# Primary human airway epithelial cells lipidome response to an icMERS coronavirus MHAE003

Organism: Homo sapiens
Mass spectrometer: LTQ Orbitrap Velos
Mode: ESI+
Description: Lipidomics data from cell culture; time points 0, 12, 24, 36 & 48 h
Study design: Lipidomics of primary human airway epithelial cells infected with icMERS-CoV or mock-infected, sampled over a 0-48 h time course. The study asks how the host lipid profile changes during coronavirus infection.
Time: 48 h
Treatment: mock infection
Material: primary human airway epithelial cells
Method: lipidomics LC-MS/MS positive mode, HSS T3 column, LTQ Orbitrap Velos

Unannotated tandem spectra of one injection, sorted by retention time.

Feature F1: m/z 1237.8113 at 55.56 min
HIGH, > 40 %: 940.0608	940.8694	943.0125	996.0360	996.9066	1052.9229	1220.0345. MID, 10–40 %: 505.8856	588.4426	616.4850	717.6893	774.5725	795.2021	812.0312	826.0106	831.0603	882.4991	886.8689	892.3149	939.0858	991.3888	992.7866	1035.0392	1071.2952	1109.2119	1144.1652	1187.1658	1205.9937.

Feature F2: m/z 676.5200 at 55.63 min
HIGH, > 40 %: 364.4487	658.7972. MID, 10–40 %: 657.8442. LOW, ≤ 10 %: 338.4008	367.2163	390.4724	392.4644	535.7822	620.7439	656.9262	659.6917.

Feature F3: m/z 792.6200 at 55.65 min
HIGH, > 40 %: 607.7732. MID, 10–40 %: 605.8704	606.7895	612.8180	651.8523. LOW, ≤ 10 %: 184.0945	526.5590	608.7748	614.7968	630.9907	734.7869	775.0276.

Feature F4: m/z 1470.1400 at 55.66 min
HIGH, > 40 %: 734.8273	735.7887. MID, 10–40 %: 736.7681	748.8136	749.8131. LOW, ≤ 10 %: 750.8018	819.9413	820.8995	917.9158	918.8949	920.0090	1410.4401	1411.4977.

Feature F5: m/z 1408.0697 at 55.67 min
HIGH, > 40 %: 734.8431. MID, 10–40 %: 735.8113	1277.3405. LOW, ≤ 10 %: 382.9630	392.2320	500.4170	517.3147	551.8420	627.1441	692.8198	751.7891	772.9001	810.2316	900.0966	924.3944	988.1438	1001.4916	1022.2793	1153.4927	1194.9589	1249.6747	1290.0771	1299.4297	1300.9111	1326.0265	1336.4917	1376.4087	1389.9327.

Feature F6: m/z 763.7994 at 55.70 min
HIGH, > 40 %: 184.0730. MID, 10–40 %: 146.9814	164.0079	185.0764	383.4064	601.5168	623.4973. LOW, ≤ 10 %: 113.1000	120.9660	129.0222	156.8820	165.8652	174.1771	186.0759	209.8889	272.1275	306.8561	345.3920	361.6765	454.4075	487.9309	490.0297	512.1606	622.8402	639.2499	656.5119	705.4828.

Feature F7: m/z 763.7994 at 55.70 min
HIGH, > 40 %: 623.7516	721.7410. MID, 10–40 %: 579.7419	705.7729. LOW, ≤ 10 %: 184.2005	351.6910	384.6766	478.6780	479.7009	577.7346	578.7899	617.7225	664.7363	670.8237	706.8248	707.6841	722.7793	746.9561	747.8254.

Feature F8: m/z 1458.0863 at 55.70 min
HIGH, > 40 %: 734.8264. MID, 10–40 %: 601.8081	716.9049	720.8301	721.8416	722.8582	742.9556	784.9900. LOW, ≤ 10 %: 389.3350	557.7870	575.6891	600.7004	643.8804	717.5735	718.8042	723.7452	730.7241	735.8301	736.9306	737.8898	809.5088	920.9167	922.8866	945.8171	1256.0919	1274.7269	1275.8694	1364.4535.

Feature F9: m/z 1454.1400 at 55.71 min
HIGH, > 40 %: 718.8379	719.8451	734.8386	735.8334. MID, 10–40 %: 720.8438	732.8640	733.9056	736.8390	749.9248	918.9167. LOW, ≤ 10 %: 748.8438	750.9570	804.9663	821.1166	902.0079	903.0566	917.8527	920.0002	1394.6090	1395.5391.

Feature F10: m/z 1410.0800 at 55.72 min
HIGH, > 40 %: 718.8690	858.9849	859.9287. MID, 10–40 %: 584.0417	692.9614	733.0203	734.9465	735.9821	737.0256	811.0192	1392.4385. LOW, ≤ 10 %: 353.9131	717.1620	720.8629	776.6047	816.6753	875.8674	877.8276	1007.3787	1028.7985	1084.0587	1147.4023	1159.5704	1203.6296	1250.2406	1349.6561	1351.9557	1387.2770.

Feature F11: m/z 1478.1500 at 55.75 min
HIGH, > 40 %: 734.8088	744.8618. MID, 10–40 %: 718.8885	735.8401	742.8461	743.8629	748.8278	758.9062. LOW, ≤ 10 %: 718.0648	719.8746	732.8754	736.8130	745.8483	749.8539	750.8322	756.9113	757.9846	759.8650	760.9114	761.9591	819.9753	917.9204	918.9895	925.9637	927.1411	927.9696	1418.5400	1419.5895.

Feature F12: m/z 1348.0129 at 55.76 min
HIGH, > 40 %: 364.4500	674.7103. MID, 10–40 %: 533.6690	897.0131. LOW, ≤ 10 %: 365.2302	434.4028	515.7721	656.7694	673.7947	676.5387	810.8932	902.2155	1207.5121.

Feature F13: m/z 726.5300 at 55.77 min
HIGH, > 40 %: 392.4459	707.8274	708.8191. MID, 10–40 %: 546.7599	564.7325. LOW, ≤ 10 %: 338.1910	362.4118	363.4354	388.4635	389.8276	393.0713	394.0146	465.5454	534.8400	548.7611	585.8022	666.7605	667.8234	706.9896	709.7512.

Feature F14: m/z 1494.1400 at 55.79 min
HIGH, > 40 %: 734.7705	760.8066. MID, 10–40 %: 748.8259	774.8486. LOW, ≤ 10 %: 735.8064	736.9042	758.8104	759.9023	761.8915	819.8499	845.9164	917.8129	943.9718	1435.3472.

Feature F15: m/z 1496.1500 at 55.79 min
HIGH, > 40 %: 734.8551	735.8368	760.8572	761.8560. MID, 10–40 %: 736.8145	748.8552	749.8587	762.8684	774.8512	775.8901. LOW, ≤ 10 %: 737.7726	750.8606	776.8838	845.8925	846.9711	917.9464	918.9425	919.9174	943.9393	944.9637	946.0616	1435.6544	1436.5033	1437.5658.

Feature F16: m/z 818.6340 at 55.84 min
HIGH, > 40 %: 633.8425. MID, 10–40 %: 632.8143	760.8463. LOW, ≤ 10 %: 631.9028	634.9017	800.7717.

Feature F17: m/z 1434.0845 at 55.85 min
HIGH, > 40 %: 760.9146. MID, 10–40 %: 716.8979	718.9196	900.2274. LOW, ≤ 10 %: 336.3434	423.3016	432.2100	446.8536	524.7645	565.2268	601.4412	652.2847	690.7148	692.7396	730.8835	734.7936	735.9194	781.8627	819.5562	885.9877	918.7906	1006.6770	1061.9851	1066.0933	1081.8173	1160.4873	1257.1722	1420.7565.

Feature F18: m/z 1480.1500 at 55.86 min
HIGH, > 40 %: 718.7911	719.7916	760.8315	761.8245. MID, 10–40 %: 720.7783	732.8286	733.8063	734.8174	735.8224	744.8218	745.8036	762.7784	774.7947	775.8312	1420.4559. LOW, ≤ 10 %: 736.8228	746.8564	748.8318	749.8553	759.8339	776.9234	901.8851	902.9409	918.8262	943.8744	944.9158	945.9565	1421.4781.

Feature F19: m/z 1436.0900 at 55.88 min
HIGH, > 40 %: 718.8447. MID, 10–40 %: 732.9187	858.9736	884.8489. LOW, ≤ 10 %: 308.3457	718.2057	719.8519	731.9576	736.9489	742.8616	746.7351	760.9148	761.8533	763.9680	804.0282	844.8628	859.9565	885.7461	901.9244	1032.7356	1098.9697	1377.5259.

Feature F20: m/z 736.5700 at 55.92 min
HIGH, > 40 %: 184.0731. MID, 10–40 %: 185.0768	186.0774. LOW, ≤ 10 %: 124.9998.

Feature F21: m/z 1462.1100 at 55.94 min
HIGH, > 40 %: 184.0730	308.0652. MID, 10–40 %: 104.1070. LOW, ≤ 10 %: 91.9324	130.0570	138.8504	167.0854	186.2256	289.2887	315.2812	396.7523	473.0840	487.0371	507.2789	595.6848	676.5082	879.2725	1160.8458	1177.4700	1269.5386	1298.2361	1309.6008.

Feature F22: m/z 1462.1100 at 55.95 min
HIGH, > 40 %: 884.8617	885.8933. MID, 10–40 %: 718.8300	744.8815	761.9907	762.9201. LOW, ≤ 10 %: 308.2591	602.6282	628.5909	719.9280	732.8145	742.6532	743.8304	746.0099	750.8872	757.1659	758.8624	760.9159	804.0405	886.8092	909.6121	927.9099	1011.1589	1043.9126	1123.4906	1333.7363	1389.6559	1397.4259.

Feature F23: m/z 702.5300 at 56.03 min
HIGH, > 40 %: 311.2579	312.2614	313.2638. MID, 10–40 %: 391.2806. LOW, ≤ 10 %: 90.9062	95.0859	113.9883	204.0175	231.8267	233.2562	238.0740	259.2329	273.0125	357.8146	390.2766	392.2841	498.0453	507.9718	608.6171.

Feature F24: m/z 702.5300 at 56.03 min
HIGH, > 40 %: 390.4366	391.4154	392.4258. MID, 10–40 %: 684.8263. LOW, ≤ 10 %: 313.3833	364.4077	393.2835	561.7253	683.7358	685.8882.

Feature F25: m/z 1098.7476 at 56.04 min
HIGH, > 40 %: 612.8120. MID, 10–40 %: 594.9387	774.7578	936.9308. LOW, ≤ 10 %: 576.8149	613.9998	919.1404	935.5833	937.7368	1081.1635.

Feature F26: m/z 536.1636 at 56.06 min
HIGH, > 40 %: 149.0446	281.0508	299.0614	415.0360. MID, 10–40 %: 167.0552	344.9758	359.0280. LOW, ≤ 10 %: 221.0837	223.0632	225.0426	239.0946	283.0296	297.0831	326.9648	341.0173	355.0690	503.1069.

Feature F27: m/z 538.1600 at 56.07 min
HIGH, > 40 %: 149.0446	281.0507	283.0478	299.0612	301.0583	417.0340. MID, 10–40 %: 151.0413	167.0551	221.0837	282.0511	300.0619	344.9750	346.9732	361.0256	416.0360. LOW, ≤ 10 %: 150.0432	169.0516	184.0729	223.0647	225.0578	239.0937	341.0164	343.0153	345.9747	359.0283	360.0294	415.0354	505.1046.

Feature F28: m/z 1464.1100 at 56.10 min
HIGH, > 40 %: 704.7936	760.8223	885.8994	886.8995	943.9232. MID, 10–40 %: 703.7933	718.9450	719.9013	761.9037	774.8896	885.0284	887.8959	945.0354. LOW, ≤ 10 %: 308.1788	309.1948	629.5350	674.8288	720.9387	745.0294	759.2136	759.9869	763.7866	845.7328	929.1216	1265.9868	1382.0631	1404.8801	1405.5569.

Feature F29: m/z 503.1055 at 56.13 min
HIGH, > 40 %: 149.0449	281.0511	299.0617	344.9762. MID, 10–40 %: 167.0554	221.0841	359.0286	415.0364. LOW, ≤ 10 %: 225.0426	239.0946	264.2687	283.0268	326.9652	341.0178	342.9954	399.0065.

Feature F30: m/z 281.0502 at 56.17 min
HIGH, > 40 %: 150.0880	224.2605	265.2224	266.1935. MID, 10–40 %: 58.9215	134.0993	247.2113.

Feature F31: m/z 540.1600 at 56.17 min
HIGH, > 40 %: 149.0447	151.0414	283.0480	301.0585	303.0559	419.0323. MID, 10–40 %: 150.0433	167.0553	169.0517	281.0508	282.0509	284.0485	285.0456	299.0614	300.0622	302.0597	346.9737	347.9725	348.9716	361.0260	363.0243	417.0345	418.0349. LOW, ≤ 10 %: 221.0836	223.0783	225.0603	241.0920	507.1051.

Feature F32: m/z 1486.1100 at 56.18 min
HIGH, > 40 %: 760.8308	761.8589. MID, 10–40 %: 381.0265	643.7992	717.5103	721.8203	744.6578	762.7772	900.8138	1127.5601	1146.9390	1297.2921	1366.8284	1462.6136. LOW, ≤ 10 %: 603.9986	666.9291	724.8908	776.8241	786.8864	795.0334	812.4788	855.6980	908.4033	1219.4379	1220.7258	1281.1570	1327.9236	1333.4014.

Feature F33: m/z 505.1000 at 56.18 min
HIGH, > 40 %: 149.0447	299.0612	301.0583	346.9734. MID, 10–40 %: 124.9998	150.0433	151.0414	163.0152	167.0552	221.0840	281.0505	283.0476	300.0611	344.9744	361.0255	417.0345	445.2706. LOW, ≤ 10 %: 169.0509	184.0727	223.0800	239.0947	241.0904	282.0509	343.0150	345.9748	359.0258	415.0285	446.2762.

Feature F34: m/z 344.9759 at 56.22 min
HIGH, > 40 %: 121.0793	229.2844	285.2942	328.0309. MID, 10–40 %: 188.0069	199.9407	201.1890	236.1488	303.2464	310.3190.

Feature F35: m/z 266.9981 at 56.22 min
HIGH, > 40 %: 205.1880	208.8345	236.9131.

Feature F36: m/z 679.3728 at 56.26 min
HIGH, > 40 %: 662.4476. MID, 10–40 %: 322.2281. LOW, ≤ 10 %: 184.1318	223.2661	536.8989	537.8465	538.8144	622.6852	623.7180	660.1511	661.2094	663.2081.

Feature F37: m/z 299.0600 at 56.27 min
HIGH, > 40 %: 127.8490.

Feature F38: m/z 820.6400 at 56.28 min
HIGH, > 40 %: 184.2245	802.9496. MID, 10–40 %: 761.8800. LOW, ≤ 10 %: 207.1593	536.5020	547.9701	556.8197	564.6859	582.6160	609.8101	614.9078	633.9434	634.8584	635.9368	637.1140	637.9354	700.0385	745.6306	760.8986	762.9794	777.2954	782.9529	786.8910	787.9939	791.8875	803.9637	805.1223	811.9062.

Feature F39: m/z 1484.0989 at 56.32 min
HIGH, > 40 %: 760.8517. MID, 10–40 %: 552.0121	782.9105. LOW, ≤ 10 %: 367.7453	376.7682	553.9019	627.9614	692.8336	724.7056	734.6948	735.2997	735.9790	745.9022	749.9348	758.8049	761.8344	764.0986	768.5203	784.7601	809.0306	883.3850	919.1379	933.1761	1141.8838	1339.9751	1367.8965	1425.7183	1437.6493.

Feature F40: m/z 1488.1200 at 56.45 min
HIGH, > 40 %: 787.1849	787.9504	789.0023	884.9469	886.0046	911.0176	911.9961. MID, 10–40 %: 308.2144	718.8986	744.8906	770.9895	786.0262	883.2399	1333.7437	1469.0046	1470.9335. LOW, ≤ 10 %: 467.1834	567.5058	568.8502	655.9454	704.7440	1016.4525	1030.9542	1058.5792	1217.2167	1390.3936	1409.5386	1429.6414.

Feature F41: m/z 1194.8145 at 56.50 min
HIGH, > 40 %: 729.4932	731.6707	785.4707	841.5490. MID, 10–40 %: 563.5453	619.5619	675.5875	787.7600	840.3907	843.8435	897.0957	897.7589	899.9707	953.7029. LOW, ≤ 10 %: 620.1918	676.9620	711.6284	726.9001	728.2965	732.6588	784.1523	786.4932	823.7069	842.7567	895.8278	898.8954	952.2548	1009.9208.

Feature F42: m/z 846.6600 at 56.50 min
HIGH, > 40 %: 184.0992	661.8828	788.8882. MID, 10–40 %: 185.1125	564.4481	761.8260	787.9137	828.8894. LOW, ≤ 10 %: 186.0733	233.2571	475.4641	530.5484	562.4707	591.7229	603.9312	614.7141	659.9213	660.7128	663.8215	684.9602	703.0270	705.8542	724.8547	760.8705	775.8005	786.9333	801.1289	809.0616.

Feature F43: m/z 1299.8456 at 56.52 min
HIGH, > 40 %: 760.8455	761.9387. MID, 10–40 %: 513.4820	762.9216	786.9490	787.8999	788.8823	1009.1329. LOW, ≤ 10 %: 303.2071	394.6803	503.5540	523.9279	539.7780	541.0806	685.0609	697.7036	706.1132	746.7679	763.8768	800.8578	846.9221	934.0500	974.8624	1234.8706	1240.2279	1256.4651	1281.1691	1282.4619.

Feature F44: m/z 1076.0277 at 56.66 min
HIGH, > 40 %: 735.0029	761.0468	806.4819. MID, 10–40 %: 445.6735	498.5568	561.7908	571.6957	590.2887	598.8011	659.9021	697.6106	739.0168	746.8529	761.9707	763.1533	778.6279	791.9315	807.4346	907.9387	921.0542	1004.1477	1044.8141	1058.3057	1059.2122. LOW, ≤ 10 %: 446.3900	491.8698	773.9358	785.1626.

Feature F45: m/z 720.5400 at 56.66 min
HIGH, > 40 %: 184.0731	579.5245. MID, 10–40 %: 185.0767. LOW, ≤ 10 %: 186.0776	577.5179	578.5214.

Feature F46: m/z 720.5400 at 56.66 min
HIGH, > 40 %: 578.7107	579.7027. MID, 10–40 %: 184.1137	577.7151. LOW, ≤ 10 %: 185.1005	186.0020	580.4343	659.7002.

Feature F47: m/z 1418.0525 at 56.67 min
HIGH, > 40 %: 577.7601	700.7136	718.7328. MID, 10–40 %: 364.4349	941.1267. LOW, ≤ 10 %: 390.4784	460.5522	559.7851	578.8476	682.8060	719.5731	967.0149.

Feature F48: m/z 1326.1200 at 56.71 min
HIGH, > 40 %: 786.8798	787.8671. MID, 10–40 %: 540.9498	761.0699	789.0051. LOW, ≤ 10 %: 421.2583	539.0027	539.7038	561.5303	606.3478	607.8300	667.8313	693.8186	706.9911	738.2873	744.0635	763.0474	777.6567	843.7700	906.9730	964.2460	969.0221	1145.6005	1181.3633	1216.3682	1239.3351	1257.3888	1277.7281.

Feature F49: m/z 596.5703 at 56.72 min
HIGH, > 40 %: 520.6062	538.7617	578.8061	579.8694. MID, 10–40 %: 185.0700	297.8565	364.7119	389.7146	426.6972	490.0520	536.5228	539.8160	540.6838	541.7099	548.8550	560.8815. LOW, ≤ 10 %: 241.2012	311.3120	330.2859	354.6633	399.4480	422.6725	475.7957	488.9965	491.5562	492.8185	510.7768	561.8085.

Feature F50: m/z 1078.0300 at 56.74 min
HIGH, > 40 %: 574.7792	592.7900. MID, 10–40 %: 309.8199	453.9568	562.8127	598.0033	603.7162	661.7867	827.9100	917.1149	980.1985	1000.9064	1002.6228	1046.0850	1046.8158	1060.0831. LOW, ≤ 10 %: 360.4157	663.7294	741.2582	742.9675	746.7162	813.8060	821.2594	854.0599	944.9575	988.0956	1043.1605	1061.4419.

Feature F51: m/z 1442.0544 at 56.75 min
HIGH, > 40 %: 577.7056	718.6887	724.7581. MID, 10–40 %: 361.4026	364.3928	601.7001	742.8455	940.8760. LOW, ≤ 10 %: 578.8146	583.7617	700.8347	706.8134	719.6936	723.1235	724.1213	725.9470	741.9462	786.8116	787.8285	965.1426	1301.4075	1302.5887	1422.6843.
